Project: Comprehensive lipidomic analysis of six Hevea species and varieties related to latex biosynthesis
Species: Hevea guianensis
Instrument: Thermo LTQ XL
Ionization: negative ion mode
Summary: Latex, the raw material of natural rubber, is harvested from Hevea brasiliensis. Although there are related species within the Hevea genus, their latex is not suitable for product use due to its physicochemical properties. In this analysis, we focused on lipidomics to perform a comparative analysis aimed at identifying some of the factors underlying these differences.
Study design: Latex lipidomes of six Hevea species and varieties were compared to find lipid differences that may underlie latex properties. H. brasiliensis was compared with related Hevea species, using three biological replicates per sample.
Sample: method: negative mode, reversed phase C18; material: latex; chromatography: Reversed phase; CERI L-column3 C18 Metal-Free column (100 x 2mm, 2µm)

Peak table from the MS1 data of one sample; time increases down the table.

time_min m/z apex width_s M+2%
0.16 214.9 1.9e3 10 -
0.24 1190.6 2.0e3 6 -
0.26 543.1 7.0e3 4 -
0.37 250.2 2.5e3 8 -
0.43 211.0 3.7e3 49 -
0.48 543.1 6.9e3 24 -
0.64 544.1 2.5e3 10 -
0.71 425.1 2.5e3 17 -
0.74 641.1 1.1e4 38 -
0.81 214.9 2.1e3 16 -
0.97 543.1 7.2e3 60 -
0.97 425.1 2.7e3 11 -
0.97 1262.7 2.4e3 29 -
0.97 214.9 1.8e3 11 -
1.08 249.1 1.2e4 7 -
1.16 544.1 2.8e3 17 -
1.21 341.1 2.3e4 13 -
1.21 501.1 1.4e4 11 -
1.21 377.1 1.1e4 8 -
1.21 425.1 3.8e3 13 -
1.24 387.1 2.9e3 12 -
1.33 1262.7 2.3e3 5 -
1.41 214.9 1.8e3 12 -
1.46 1129.3 7.5e3 202 -
1.50 249.1 1.4e4 34 -
1.55 233.2 6.7e3 16 -
1.55 210.9 3.3e3 37 -
1.69 425.1 3.1e3 15 -
1.76 249.1 1.2e4 6 -
1.76 233.2 7.4e3 26 -
1.78 1262.7 2.5e3 34 -
1.87 329.2 3.7e3 7 -
1.88 543.1 7.5e3 15 -
2.01 1122.3 3.6e3 197 -
2.13 210.9 2.8e3 9 -
2.16 1262.7 2.6e3 33 -
2.33 543.1 6.9e3 24 -
2.35 641.1 1.2e4 142 -
2.36 501.1 1.1e4 19 -
2.40 425.1 6.8e3 7 -
2.47 219.8 3.1e3 11 -
2.48 233.2 6.1e3 23 -
2.49 214.9 3.1e3 16 -
2.52 643.1 2.1e3 12 -
2.62 249.1 1.3e4 71 -
2.80 501.1 5.1e3 7 -
2.86 519.2 2.8e3 14 -
2.87 233.2 5.8e3 24 -
2.87 529.2 5.3e3 9 -
2.88 219.8 2.5e3 24 -
2.90 1262.7 2.4e3 21 -
2.92 880.4 2.0e3 22 -
3.06 642.1 4.3e3 124 -
3.06 502.1 2.3e3 13 -
3.10 425.1 3.3e3 17 -
3.10 1106.1 3.1e3 62 -
3.11 250.2 1.9e3 5 -
3.12 543.1 9.3e3 82 -
3.24 544.1 2.6e3 22 -
3.24 1190.6 1.8e3 15 -
3.32 643.1 2.5e3 10 -
3.37 249.1 1.5e4 39 -
3.37 295.0 2.2e3 12 -
3.45 233.2 6.9e3 41 -
3.68 1146.0 2.8e3 110 -
3.71 544.1 2.0e3 13 -
3.75 211.0 3.3e3 52 -
3.81 250.2 2.5e3 21 -
3.89 211.0 2.9e3 38 -
3.90 641.1 1.2e4 67 -
3.94 1129.3 6.5e3 10 -
4.03 502.1 2.1e3 17 -
4.08 543.1 7.2e3 48 -
4.14 250.1 2.7e3 21 -
4.15 1122.3 2.9e3 120 -
4.20 880.4 1.9e3 9 -
4.21 1129.3 7.4e3 58 -
4.22 544.1 2.4e3 26 -
4.27 249.1 1.4e4 40 -
4.27 425.1 4.1e3 57 -
4.33 880.4 2.0e3 11 -
4.36 1262.7 2.8e3 81 -
4.40 249.1 1.4e4 11 -
4.52 210.9 2.5e3 10 -
4.57 501.1 7.4e3 60 -
4.65 210.9 2.6e3 7 -
4.71 642.1 3.9e3 39 -
4.73 250.2 3.4e3 18 -
4.73 210.9 3.0e3 9 -
4.81 641.1 1.3e4 523 -
4.85 1146.0 2.6e3 28 -
4.93 543.1 7.5e3 37 -
4.95 249.1 1.5e4 35 -
4.96 233.2 6.7e3 26 -
5.05 501.1 8.1e3 33 -
5.05 210.9 3.0e3 8 -
5.13 1262.6 2.5e3 18 -
5.20 502.1 3.1e3 32 -
5.27 250.1 2.7e3 12 -
5.30 233.2 8.1e3 17 -
